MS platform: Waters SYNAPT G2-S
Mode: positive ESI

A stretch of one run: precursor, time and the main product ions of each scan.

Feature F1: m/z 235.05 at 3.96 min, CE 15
# m/z|Abundance
82.06|46
82.08|62
122.96|44
123.09|100
138.95|73
181.24|40
230.32|94

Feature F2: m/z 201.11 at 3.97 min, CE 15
# m/z|Abundance
78.04|18
78.98|46
103.02|18
107.96|36
114.11|20
126.97|17
131.01|23
132.05|18
144.13|42
159.05|100
175.51|23
185.06|19

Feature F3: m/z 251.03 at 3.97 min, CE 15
# m/z|Abundance
50.04|44
58.32|33
59.40|66
67.07|43
68.28|36
74.61|45
81.85|100
86.76|36
98.57|34
99.70|34
133.52|33
144.07|33
149.14|46
154.76|39
160.30|55
180.81|46
195.53|33
217.61|34

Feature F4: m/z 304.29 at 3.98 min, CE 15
# m/z|Abundance
77.58|15
91.05|18
122.46|10
126.03|10
140.94|9
155.60|9
172.29|9
174.12|14
185.76|27
212.23|40
213.23|23
219.05|16
224.48|16
227.92|10
254.48|20
256.56|18
300.55|14
304.29|100

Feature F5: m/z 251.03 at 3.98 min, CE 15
# m/z|Abundance
107.06|42
110.68|44
138.95|47
141.36|36
146.07|44
156.96|33
159.33|42
230.10|100
248.51|44

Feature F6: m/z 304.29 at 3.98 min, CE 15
# m/z|Abundance
56.08|10
64.11|10
121.64|11
134.09|9
138.94|10
138.95|9
178.96|11
186.58|10
195.98|16
212.23|73
213.24|18
237.02|11
246.19|12
258.12|10
265.01|15
277.84|9
291.18|13
304.29|100

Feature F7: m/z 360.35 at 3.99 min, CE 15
# m/z|Abundance
56.76|16
60.54|11
62.27|10
64.58|10
80.97|10
91.05|14
91.06|16
93.31|10
145.92|10
156.24|14
176.07|22
187.04|11
253.35|10
268.29|38
316.09|10
335.48|11
355.08|12
360.35|100

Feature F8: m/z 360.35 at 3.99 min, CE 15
# m/z|Abundance
91.05|19
113.97|6
130.08|7
211.38|5
221.28|5
259.13|5
262.57|7
268.29|57
268.47|5
270.30|5
279.13|6
293.84|9
296.73|7
311.31|4
326.62|7
334.79|6
348.46|6
360.35|100

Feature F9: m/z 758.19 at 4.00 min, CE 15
# m/z|Abundance
100.52|9
147.06|19
207.03|14
221.08|30
281.04|100
282.04|19
283.04|19
341.00|13
341.01|33
342.01|26
355.06|20
356.06|9
379.94|12
415.02|11
430.07|14
503.08|13
543.43|9
758.18|25

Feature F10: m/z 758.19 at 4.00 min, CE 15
# m/z|Abundance
147.06|25
207.03|19
221.08|16
266.99|8
281.04|100
282.04|19
283.04|12
326.95|9
341.01|48
342.01|20
343.00|11
398.68|10
415.02|13
429.08|13
430.07|9
503.08|14
503.09|10
758.18|15

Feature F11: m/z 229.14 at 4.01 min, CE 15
# m/z|Abundance
53.61|56
57.11|38
57.45|38
75.88|43
81.29|41
82.54|38
83.28|75
100.38|100
107.92|50
114.63|42
123.89|51
131.01|47
134.99|48
146.77|38
156.27|47
177.11|41
179.72|40
225.32|39

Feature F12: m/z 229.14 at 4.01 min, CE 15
# m/z|Abundance
80.34|34
119.77|42
127.33|82
178.82|65
184.29|40
189.31|31
195.28|57
197.15|100
199.10|49
199.87|39
216.95|41

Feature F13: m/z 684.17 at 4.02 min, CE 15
# m/z|Abundance
73.05|27
147.06|21
207.03|24
221.08|36
266.99|28
267.99|15
281.04|38
341.01|100
342.00|82
344.00|15
355.06|65
356.06|17
400.97|17
429.07|24
429.07|34
430.07|30
431.07|34
684.18|30

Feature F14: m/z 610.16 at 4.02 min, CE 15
# m/z|Abundance
147.06|25
149.04|12
221.08|33
222.08|18
222.58|10
223.08|11
250.96|8
266.99|75
267.99|29
268.99|9
281.04|45
355.06|100
356.05|16
356.06|25
400.97|15
415.02|11
416.02|9
610.15|14

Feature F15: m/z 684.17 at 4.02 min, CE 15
# m/z|Abundance
73.05|27
147.06|22
207.03|28
221.08|65
222.07|22
266.99|34
281.04|36
324.97|27
341.01|100
342.01|58
343.01|36
355.06|61
356.05|27
356.06|23
400.97|20
429.07|78
430.07|31
684.17|35

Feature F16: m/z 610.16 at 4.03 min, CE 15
# m/z|Abundance
73.05|22
208.03|11
221.08|28
251.02|15
256.66|12
265.01|11
266.98|22
266.99|29
267.99|14
281.04|28
322.49|11
326.95|13
355.06|100
356.05|33
356.06|30
357.05|29
399.99|10
401.97|10

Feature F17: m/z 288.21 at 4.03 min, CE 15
# m/z|Abundance
55.95|4
56.39|5
68.80|6
84.08|6
85.03|100
94.26|4
97.90|6
106.12|4
109.99|4
115.21|4
131.62|5
144.10|24
164.72|5
173.29|4
190.09|5
226.52|4
229.14|10
288.21|49

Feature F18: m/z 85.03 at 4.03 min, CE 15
# m/z|Abundance
71.55|100
82.27|63

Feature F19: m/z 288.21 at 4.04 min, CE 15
# m/z|Abundance
84.08|3
85.03|100
127.11|9
144.10|12
145.10|4
213.03|3
229.14|13
230.14|3
230.14|3
288.21|56

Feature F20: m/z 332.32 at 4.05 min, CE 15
# m/z|Abundance
51.56|6
57.05|7
58.07|7
79.05|6
91.05|39
138.95|10
159.04|6
178.50|11
184.86|6
190.98|6
202.98|6
219.01|11
240.26|80
241.26|21
257.52|7
266.18|7
279.76|7
332.32|100

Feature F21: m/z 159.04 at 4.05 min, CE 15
# m/z|Abundance
77.01|44
88.03|40
97.48|25
103.02|63
112.02|34
113.00|88
117.00|56
125.57|100
135.01|54
159.05|29

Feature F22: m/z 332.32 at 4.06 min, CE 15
# m/z|Abundance
78.99|3
91.05|30
138.95|2
156.96|2
162.98|4
164.96|4
179.38|2
194.97|2
194.98|2
202.97|3
207.20|3
219.01|10
220.99|3
240.26|29
241.27|10
261.05|6
306.96|5
332.32|100

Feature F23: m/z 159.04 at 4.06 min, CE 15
# m/z|Abundance
103.02|27
103.02|46
105.03|45
113.04|38
117.00|45
129.03|30
141.03|100
159.04|77

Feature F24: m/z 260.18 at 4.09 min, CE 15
# m/z|Abundance
54.56|11
62.86|11
82.75|11
85.03|100
87.76|11
90.67|19
107.62|10
137.37|10
144.09|12
144.10|21
145.11|12
148.72|15
170.90|13
195.17|34
215.16|20
230.92|10
233.67|10
260.18|58

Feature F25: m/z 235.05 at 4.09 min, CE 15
# m/z|Abundance
57.88|37
97.10|84
106.00|42
127.47|21
138.95|100
140.94|34
146.41|25
152.12|31
156.96|69
160.10|45
176.00|22
179.91|48
207.03|49
217.49|54
219.14|22
230.34|22

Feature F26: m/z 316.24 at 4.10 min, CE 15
# m/z|Abundance
69.61|49
79.84|27
85.03|39
85.10|37
86.03|36
102.14|42
121.08|25
125.94|27
135.56|37
138.95|31
145.10|93
173.15|25
210.05|98
226.48|49
292.58|36
299.04|29
305.23|25
316.24|100

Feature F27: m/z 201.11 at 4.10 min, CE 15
# m/z|Abundance
78.04|73
84.63|38
103.02|48
115.02|48
117.00|36
131.01|100
159.64|71
164.84|36

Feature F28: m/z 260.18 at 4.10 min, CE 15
# m/z|Abundance
75.03|6
84.08|10
85.03|100
86.03|10
99.08|7
104.72|4
143.85|5
144.10|8
144.10|7
145.10|5
152.12|5
164.20|6
188.69|5
189.31|5
201.11|9
206.18|5
260.17|20
260.18|38

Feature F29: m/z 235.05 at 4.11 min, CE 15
# m/z|Abundance
67.04|84
72.20|76
79.05|76
122.93|76
138.95|67
148.97|90
151.07|71
211.64|100
235.05|71
235.29|76

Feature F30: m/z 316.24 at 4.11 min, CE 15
# m/z|Abundance
85.03|85
156.14|77
192.92|34
200.93|31
271.80|31
316.24|100

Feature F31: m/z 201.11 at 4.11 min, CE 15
# m/z|Abundance
64.99|38
78.99|50
87.02|52
115.02|100
117.00|38
198.44|48

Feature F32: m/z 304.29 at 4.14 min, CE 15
# m/z|Abundance
63.22|30
74.77|49
77.78|29
91.05|35
95.24|40
103.58|23
104.07|35
111.28|26
113.04|28
125.46|28
176.80|31
212.23|100
223.02|27
233.49|28
245.40|25
261.72|25
265.44|25
304.29|74

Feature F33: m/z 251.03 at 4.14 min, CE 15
# m/z|Abundance
65.90|57
85.82|17
100.22|33
115.05|34
127.95|27
138.95|15
149.41|22
156.96|15
159.02|19
160.04|16
169.92|23
177.06|100
178.02|25
196.62|15
198.69|27
227.09|15
237.02|17
243.43|63

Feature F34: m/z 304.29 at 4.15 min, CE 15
# m/z|Abundance
70.80|37
91.05|87
97.08|24
117.11|52
148.12|39
157.34|23
170.66|29
175.46|37
180.99|32
188.62|23
212.23|100
213.24|94
258.13|23
267.30|25
301.13|23
304.29|92
304.41|24
304.66|24

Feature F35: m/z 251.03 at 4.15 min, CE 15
# m/z|Abundance
62.25|100
79.51|58
108.98|31
138.95|56
153.99|35
189.17|56
209.23|31
211.65|56
221.08|38
249.03|38

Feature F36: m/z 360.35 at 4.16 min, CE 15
# m/z|Abundance
82.96|17
90.43|11
128.27|11
133.69|13
164.46|12
169.41|14
171.43|11
173.09|11
173.42|11
182.95|14
185.09|12
232.12|13
263.37|11
268.29|49
273.92|13
283.55|16
344.05|12
360.35|100

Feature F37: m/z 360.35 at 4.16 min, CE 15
# m/z|Abundance
76.12|13
91.05|25
139.11|6
167.96|7
233.30|6
240.45|5
248.50|6
268.29|100
269.29|14
276.99|6
279.13|5
306.21|6
310.86|6
325.11|6
326.98|5
353.83|13
360.18|5
360.35|66

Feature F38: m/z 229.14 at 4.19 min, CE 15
# m/z|Abundance
50.35|45
50.92|62
53.72|46
63.59|47
74.62|59
81.72|82
88.11|50
89.82|49
100.15|62
102.04|49
112.71|46
117.93|63
141.36|61
161.24|56
182.28|51
210.08|100
211.24|59
216.24|91

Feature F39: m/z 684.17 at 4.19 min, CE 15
# m/z|Abundance
73.05|9
131.04|10
147.06|15
207.03|23
221.07|12
221.08|18
266.99|43
281.04|31
341.01|100
342.01|30
343.00|19
355.06|36
429.06|11
429.07|55
430.07|17
447.46|11
684.17|34
684.19|13

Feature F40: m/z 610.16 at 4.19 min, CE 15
# m/z|Abundance
73.05|25
147.06|34
221.07|24
221.08|30
265.01|19
266.98|17
266.99|49
267.99|13
281.04|71
282.05|13
326.95|13
355.06|100
356.06|33
357.06|26
400.96|11
400.97|34
547.75|10
610.16|16

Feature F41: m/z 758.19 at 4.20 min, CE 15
# m/z|Abundance
147.06|18
207.03|19
221.08|21
222.08|8
266.99|10
281.04|100
282.04|24
283.04|8
341.01|38
342.00|15
355.05|9
355.06|12
429.07|12
429.07|15
430.07|10
503.08|11
504.09|15
758.18|29

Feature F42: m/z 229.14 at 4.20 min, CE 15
# m/z|Abundance
81.31|38
93.00|41
137.44|100
148.08|85
200.14|71

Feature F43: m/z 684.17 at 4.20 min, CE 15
# m/z|Abundance
73.05|18
147.06|13
207.03|20
221.08|54
266.99|30
281.04|23
324.98|9
341.01|100
342.01|38
343.00|28
355.06|49
356.06|8
357.06|8
400.97|10
429.07|67
430.07|13
431.07|12
684.17|32

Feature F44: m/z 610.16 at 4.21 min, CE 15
# m/z|Abundance
147.06|13
149.04|14
221.08|28
266.99|87
267.99|22
281.04|41
281.04|23
282.04|16
283.04|37
355.06|100
356.06|65
357.06|32
364.86|14
384.94|23
400.97|46
401.97|13
579.11|19
610.15|19

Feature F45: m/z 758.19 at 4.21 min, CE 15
# m/z|Abundance
73.05|8
147.06|19
207.03|13
221.08|14
222.08|15
281.04|100
282.04|19
283.04|21
326.95|7
341.00|34
342.00|9
343.01|7
355.06|13
415.02|7
431.07|6
503.09|7
504.09|17
758.18|23

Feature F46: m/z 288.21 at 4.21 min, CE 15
# m/z|Abundance
72.07|3
84.08|4
84.73|3
85.03|100
105.57|4
107.76|4
110.82|4
127.11|3
144.10|11
145.10|4
145.19|4
152.19|4
215.76|3
229.14|6
288.21|58

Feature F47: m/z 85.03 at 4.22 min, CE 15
# m/z|Abundance
80.92|100

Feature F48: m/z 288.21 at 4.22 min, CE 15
# m/z|Abundance
57.07|5
67.05|3
84.08|6
85.03|100
86.03|5
144.10|24
229.14|15
248.98|3
288.21|52

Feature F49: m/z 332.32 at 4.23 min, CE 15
# m/z|Abundance
58.06|4
61.50|5
72.63|5
91.05|23
121.89|5
138.95|4
138.95|10
152.24|3
162.99|3
175.14|3
180.99|3
183.34|5
215.98|4
237.64|3
240.26|69
241.26|10
314.68|4
332.32|100

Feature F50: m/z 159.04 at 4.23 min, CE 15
# m/z|Abundance
78.99|57
83.19|95
92.37|76
101.36|45
102.09|60
105.98|90
106.98|33
113.00|69
117.00|57
118.04|100
127.34|73
159.05|38

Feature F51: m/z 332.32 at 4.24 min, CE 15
# m/z|Abundance
78.98|3
91.05|16
138.95|10
140.33|5
157.07|3
174.98|3
176.70|2
199.54|2
202.98|2
219.01|11
240.26|60
241.27|10
255.21|2
265.89|3
270.07|3
297.69|4
311.81|2
332.32|100

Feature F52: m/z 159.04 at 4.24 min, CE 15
# m/z|Abundance
55.61|47
62.99|58
85.01|85
93.00|88
98.01|44
101.01|100
103.02|53
114.00|68
129.04|44
131.01|50
149.15|52

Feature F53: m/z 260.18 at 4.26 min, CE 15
# m/z|Abundance
50.76|8
77.14|11
80.67|10
81.22|8
81.39|7
81.96|7
85.03|100
86.03|12
87.03|8
99.19|28
115.15|10
123.31|10
130.38|15
144.10|9
172.37|8
179.71|8
226.68|11
260.18|36

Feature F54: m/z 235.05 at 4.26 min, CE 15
# m/z|Abundance
62.18|29
85.81|50
88.07|29
124.09|55
124.97|26
125.07|43
133.01|31
138.95|48
156.86|67
175.83|86
179.99|36
183.41|100
184.52|64
193.01|55
193.02|24
196.62|65
207.02|55

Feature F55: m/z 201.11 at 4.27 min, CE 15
# m/z|Abundance
67.54|53
71.05|78
72.03|71
127.02|47
141.04|39
150.80|100
159.05|33

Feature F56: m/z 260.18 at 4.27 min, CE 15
# m/z|Abundance
85.03|100
86.03|7
144.10|11
201.11|3
260.18|37

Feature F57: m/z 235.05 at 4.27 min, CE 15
# m/z|Abundance
57.04|100
220.10|34
235.05|27

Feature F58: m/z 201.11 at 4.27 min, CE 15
# m/z|Abundance
77.01|21
79.05|15
80.98|16
89.01|24
105.00|14
113.00|25
115.64|11
116.02|11
117.00|30
117.00|6
129.03|10
131.01|7
131.02|27
141.04|21
159.05|100
160.05|14
160.39|22
161.02|11

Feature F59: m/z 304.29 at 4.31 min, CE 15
# m/z|Abundance
55.13|34
56.14|43
69.25|43
77.01|34
88.00|42
88.11|40
91.05|69
117.06|33
121.73|50
129.47|43
131.12|37
151.26|36
169.10|41
212.23|85
215.58|32
269.05|51
300.88|55
304.29|100

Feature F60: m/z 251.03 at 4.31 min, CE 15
# m/z|Abundance
86.60|40
109.69|28
113.39|56
114.61|46
124.01|26
151.19|44
168.03|39
171.89|33
191.00|33
191.01|47
195.89|100
213.21|77
215.47|25
224.89|33
230.85|40
244.84|53
248.10|42
